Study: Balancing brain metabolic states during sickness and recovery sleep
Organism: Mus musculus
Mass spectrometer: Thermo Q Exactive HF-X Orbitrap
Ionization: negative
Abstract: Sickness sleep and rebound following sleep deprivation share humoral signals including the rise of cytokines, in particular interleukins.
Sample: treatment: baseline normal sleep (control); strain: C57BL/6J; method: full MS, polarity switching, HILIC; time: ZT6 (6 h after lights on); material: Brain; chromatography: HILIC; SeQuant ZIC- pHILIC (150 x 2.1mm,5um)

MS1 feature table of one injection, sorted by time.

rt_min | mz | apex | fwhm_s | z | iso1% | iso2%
8.86 | 298.9132 | 1.7e5 | 36 | - | - | -
8.86 | 416.8737 | 1.3e5 | 53 | - | - | -
8.88 | 163.0733 | 3.0e6 | 7 | - | - | -
8.88 | 276.9313 | 4.8e5 | 39 | - | - | -
8.89 | 110.9851 | 2.3e5 | 13 | - | - | -
8.91 | 89.0243 | 1.1e6 | 25 | - | - | -
8.91 | 174.8986 | 1.1e6 | 30 | - | - | -
8.91 | 128.9512 | 3.5e5 | 25 | - | - | -
8.91 | 256.8806 | 2.0e5 | 11 | - | - | -
8.93 | 200.9530 | 1.5e5 | 20 | - | - | -
8.95 | 222.9233 | 2.1e6 | 8 | - | - | -
8.95 | 78.9590 | 1.8e6 | 9 | - | - | -
8.95 | 147.0297 | 8.0e5 | 36 | 1 | 5 | -
8.95 | 282.8900 | 5.6e5 | 9 | - | - | -
8.95 | 204.9127 | 5.4e5 | 7 | - | - | -
8.95 | 184.9384 | 2.0e5 | 9 | - | - | -
8.95 | 137.9960 | 1.8e5 | 9 | - | - | -
8.95 | 240.9339 | 1.3e5 | 7 | - | - | -
8.97 | 162.9565 | 1.7e6 | 8 | - | - | -
8.97 | 96.9695 | 1.1e6 | 9 | - | - | -
8.97 | 172.9006 | 9.9e5 | 14 | - | - | -
8.97 | 76.9700 | 6.4e5 | 8 | - | - | -
8.97 | 238.9260 | 3.1e5 | 44 | - | - | -
8.97 | 218.9185 | 2.2e5 | 47 | - | - | -
8.97 | 162.0699 | 1.8e5 | 20 | - | - | -
8.97 | 392.8837 | 1.7e5 | 47 | - | - | -
8.97 | 254.8827 | 1.6e5 | 13 | - | - | -
8.97 | 326.8969 | 1.4e5 | 7 | - | - | -
8.97 | 215.9733 | 1.4e5 | 9 | - | - | -
8.99 | 356.9074 | 2.7e5 | 39 | - | - | -
9.01 | 145.0617 | 1.4e5 | 7 | - | - | -
9.03 | 143.1075 | 3.1e6 | 12 | - | - | -
9.03 | 166.9935 | 9.2e5 | 5 | - | - | -
9.03 | 151.0399 | 7.4e5 | 57 | - | - | -
9.03 | 93.0012 | 6.1e5 | 5 | - | - | -
9.03 | 185.0550 | 1.7e5 | 18 | - | - | -
9.05 | 198.9541 | 5.7e5 | 35 | - | - | -
9.05 | 278.9302 | 1.5e5 | 30 | - | - | -
9.07 | 84.0090 | 1.4e6 | 17 | - | - | -
9.07 | 194.9056 | 1.4e6 | 6 | - | - | -
9.07 | 134.0489 | 1.3e6 | 8 | - | - | -
9.07 | 174.0414 | 9.0e5 | 7 | - | - | -
9.07 | 132.0300 | 4.6e5 | 12 | - | - | -
9.07 | 131.0007 | 3.1e5 | 9 | - | - | -
9.07 | 326.0246 | 2.6e5 | 6 | - | - | -
9.07 | 94.9901 | 2.2e5 | 20 | - | - | -
9.07 | 327.1083 | 2.0e5 | 7 | - | - | -
9.07 | 197.9577 | 1.3e5 | 30 | - | - | -
9.08 | 107.0663 | 1.7e6 | 8 | - | - | -
9.08 | 263.0088 | 1.6e6 | 9 | 1 | 5 | -
9.08 | 151.0562 | 1.0e6 | 8 | - | - | -
9.08 | 93.0012 | 7.5e5 | 26 | - | - | -
9.08 | 146.0457 | 4.9e5 | 8 | - | - | -
9.08 | 154.0637 | 2.2e5 | 8 | - | - | -
9.08 | 199.0375 | 2.2e5 | 9 | - | - | -
9.08 | 363.1473 | 1.9e5 | 8 | - | - | -
9.08 | 256.0332 | 1.5e5 | 7 | - | - | -
9.08 | 152.0439 | 1.5e5 | 9 | - | - | -
9.08 | 151.0625 | 1.5e5 | 6 | - | - | -
9.08 | 284.9908 | 1.5e5 | 8 | - | - | -
9.08 | 152.0546 | 1.3e5 | 3 | - | - | -
9.10 | 234.0414 | 5.4e5 | 8 | - | - | -
9.10 | 237.9287 | 5.0e5 | 48 | - | - | -
9.10 | 256.0234 | 3.2e5 | 7 | - | - | -
9.10 | 245.0552 | 1.8e5 | 19 | - | - | -
9.10 | 374.8730 | 1.6e5 | 23 | - | - | -
9.12 | 340.9026 | 7.6e5 | 7 | 1 | 22 | -
9.12 | 180.8997 | 7.4e5 | 5 | - | - | -
9.12 | 262.9255 | 6.6e5 | 7 | - | - | -
9.12 | 418.8799 | 2.7e5 | 6 | 1 | 30 | 33
9.12 | 322.8921 | 2.3e5 | 7 | - | - | -
9.12 | 339.9061 | 1.8e5 | 7 | - | - | -
9.12 | 261.9290 | 1.5e5 | 7 | - | - | -
9.14 | 318.9108 | 1.8e5 | 8 | - | - | -
9.14 | 400.8693 | 1.8e5 | 7 | - | - | -
9.14 | 202.9589 | 1.3e5 | 28 | - | - | -
9.16 | 244.9383 | 2.2e6 | 5 | - | - | -
9.16 | 326.8968 | 1.1e6 | 16 | 1 | 15 | -
9.16 | 423.0907 | 5.3e5 | 18 | - | - | -
9.16 | 300.9004 | 4.2e5 | 8 | - | - | -
9.16 | 283.8895 | 3.5e5 | 17 | 1 | 26 | -
9.16 | 262.9158 | 2.7e5 | 19 | - | - | -
9.16 | 102.9565 | 1.4e5 | 14 | - | - | -
9.18 | 282.8900 | 3.4e6 | 17 | - | - | -
9.18 | 219.1753 | 2.6e6 | 59 | - | - | -
9.18 | 180.8998 | 2.2e6 | 15 | - | - | -
9.18 | 240.9338 | 5.2e5 | 17 | - | - | -
9.18 | 325.9005 | 3.4e5 | 15 | - | - | -
9.18 | 342.9013 | 2.1e5 | 21 | - | - | -
9.18 | 386.8636 | 1.8e5 | 15 | - | - | -
9.20 | 143.1075 | 3.2e6 | 10 | - | - | -
9.20 | 178.0540 | 1.5e6 | 3 | - | - | -
9.20 | 223.9228 | 6.3e5 | 15 | - | - | -
9.20 | 140.9413 | 5.6e5 | 18 | - | - | -
9.20 | 284.8868 | 3.1e5 | 16 | - | - | -
9.20 | 247.9232 | 2.0e5 | 12 | - | - | -
9.20 | 342.8565 | 1.6e5 | 15 | - | - | -
9.20 | 374.0440 | 1.5e5 | 15 | - | - | -
9.20 | 222.9166 | 1.3e5 | 14 | - | - | -
9.22 | 156.9459 | 1.3e6 | 28 | - | - | -
9.22 | 248.9196 | 6.9e5 | 12 | - | - | -
9.22 | 224.9201 | 5.1e5 | 15 | - | - | -
9.22 | 304.9051 | 2.3e5 | 12 | - | - | -
9.22 | 162.9598 | 2.0e5 | 11 | - | - | -
9.22 | 162.9518 | 1.9e5 | 9 | - | - | -
9.22 | 390.8586 | 1.3e5 | 11 | - | - | -
9.22 | 472.8501 | 1.3e5 | 10 | - | - | -
9.23 | 244.9384 | 3.3e6 | 8 | - | - | -
9.23 | 292.0623 | 1.7e6 | 18 | 1 | 8 | -
9.23 | 312.8911 | 9.1e5 | 10 | - | - | -
9.23 | 80.9685 | 8.0e5 | 5 | - | - | -
9.23 | 390.8683 | 5.9e5 | 10 | - | - | -
9.23 | 330.9016 | 5.3e5 | 11 | - | - | -
9.23 | 362.8661 | 4.0e5 | 12 | - | - | -
9.23 | 454.8396 | 2.9e5 | 9 | - | - | -
9.23 | 200.9124 | 2.4e5 | 12 | - | - | -
9.23 | 328.8507 | 2.3e5 | 8 | - | - | -
9.23 | 476.8216 | 1.8e5 | 11 | - | - | -
9.23 | 389.8719 | 1.6e5 | 10 | - | - | -
9.23 | 372.8576 | 1.4e5 | 9 | - | - | -
9.23 | 408.8690 | 1.3e5 | 10 | - | - | -
9.23 | 169.9072 | 1.3e5 | 14 | - | - | -
9.25 | 350.8660 | 3.1e6 | 8 | 1 | 6 | 4
9.25 | 184.9384 | 2.7e6 | 14 | - | - | -
9.25 | 346.8613 | 1.5e6 | 10 | 1 | 12 | 7
9.25 | 89.0243 | 1.2e6 | 26 | - | - | -
9.25 | 266.9204 | 9.3e5 | 12 | - | - | -
9.25 | 80.9807 | 8.0e5 | 9 | - | - | -
9.25 | 80.9760 | 7.5e5 | 8 | 1 | 14 | -
9.25 | 298.8946 | 7.0e5 | 23 | - | - | -
9.25 | 268.8842 | 6.3e5 | 8 | - | - | -
9.25 | 244.9050 | 5.2e5 | 14 | - | - | -
9.25 | 364.8715 | 4.9e5 | 12 | - | - | -
9.25 | 308.8766 | 4.7e5 | 10 | - | - | -
9.25 | 348.9023 | 4.4e5 | 10 | - | - | -
9.25 | 428.8432 | 4.3e5 | 8 | - | - | -
9.25 | 394.8729 | 3.8e5 | 9 | - | - | -
9.25 | 256.9385 | 3.2e5 | 14 | - | - | -
9.25 | 166.0511 | 2.7e5 | 115 | - | - | -
9.25 | 205.9122 | 2.6e5 | 14 | - | - | -
9.25 | 326.8875 | 2.4e5 | 14 | - | - | -
9.25 | 278.9204 | 2.3e5 | 35 | - | - | -
9.25 | 410.8329 | 2.3e5 | 7 | - | - | -
9.25 | 424.8388 | 2.2e5 | 11 | - | - | -
9.25 | 425.0390 | 2.1e5 | 10 | - | - | -
9.25 | 178.9514 | 2.1e5 | 16 | - | - | -
9.25 | 406.8279 | 1.8e5 | 9 | - | - | -
9.25 | 488.8100 | 1.7e5 | 8 | - | - | -
9.25 | 372.8479 | 1.7e5 | 7 | - | - | -
9.25 | 450.8349 | 1.6e5 | 9 | - | - | -
9.25 | 360.9024 | 1.3e5 | 18 | - | - | -
9.27 | 138.0195 | 3.6e6 | 24 | - | - | -
9.27 | 143.1076 | 2.9e6 | 9 | - | - | -
9.27 | 129.0920 | 2.3e6 | 8 | - | - | -
9.27 | 96.9695 | 1.3e6 | 8 | - | - | -
9.27 | 287.8942 | 3.4e5 | 10 | 1 | 27 | -
9.27 | 224.9276 | 2.8e5 | 15 | - | - | -
9.27 | 311.8947 | 2.5e5 | 10 | - | - | -
9.27 | 288.8915 | 2.5e5 | 10 | - | - | -
9.27 | 468.8454 | 2.4e5 | 10 | - | - | -
9.27 | 308.8863 | 1.9e5 | 14 | - | - | -
9.27 | 206.9095 | 1.9e5 | 15 | - | - | -
9.27 | 348.8897 | 1.5e5 | 11 | - | - | -
9.27 | 329.9052 | 1.4e5 | 9 | - | - | -
9.29 | 84.0090 | 1.5e6 | 9 | - | - | -
9.29 | 181.8999 | 2.2e5 | 16 | - | - | -
9.29 | 162.9403 | 1.8e5 | 12 | - | - | -
9.29 | 171.0248 | 1.3e5 | 16 | - | - | -
9.31 | 177.0507 | 2.0e6 | 5 | - | - | -
9.31 | 166.9935 | 9.8e5 | 17 | - | - | -
9.31 | 288.9026 | 1.8e5 | 16 | - | - | -
9.33 | 360.8673 | 4.3e5 | 18 | 1 | 21 | -
9.33 | 80.9802 | 4.3e5 | 5 | - | - | -
9.33 | 404.8740 | 2.6e5 | 16 | - | - | -
9.33 | 258.8771 | 2.3e5 | 11 | - | - | -
9.33 | 322.8824 | 1.4e5 | 16 | - | - | -
9.33 | 194.8790 | 1.4e5 | 15 | - | - | -
9.33 | 160.9409 | 1.3e5 | 16 | - | - | -
9.33 | 122.0246 | 1.3e5 | 119 | - | - | -
9.35 | 91.0503 | 8.2e5 | 7 | - | - | -
9.35 | 260.0360 | 6.0e5 | 8 | - | - | -
9.35 | 118.0329 | 3.4e5 | 8 | - | - | -
9.35 | 179.0511 | 3.1e5 | 9 | - | - | -
9.35 | 282.0179 | 2.4e5 | 8 | - | - | -
9.35 | 215.0325 | 2.1e5 | 6 | - | - | -
9.35 | 94.9898 | 2.1e5 | 8 | - | - | -
9.35 | 320.0026 | 1.5e5 | 8 | - | - | -
9.37 | 133.0609 | 2.2e6 | 10 | - | - | -
9.37 | 174.0407 | 8.1e5 | 9 | 1 | 8 | 11
9.37 | 178.0504 | 4.7e5 | 6 | - | - | -
9.37 | 178.0587 | 4.1e5 | 9 | - | - | -
9.37 | 178.0345 | 3.7e5 | 8 | - | - | -
9.37 | 136.0435 | 3.7e5 | 10 | - | - | -
9.37 | 119.0169 | 3.5e5 | 8 | - | - | -
9.37 | 219.0225 | 3.4e5 | 9 | - | - | -
9.37 | 160.0435 | 2.2e5 | 9 | - | - | -
9.37 | 115.0503 | 2.1e5 | 8 | - | - | -
9.37 | 178.0477 | 1.7e5 | 8 | - | - | -
9.37 | 338.0132 | 1.4e5 | 5 | - | - | -
9.38 | 129.0920 | 2.3e6 | 11 | - | - | -
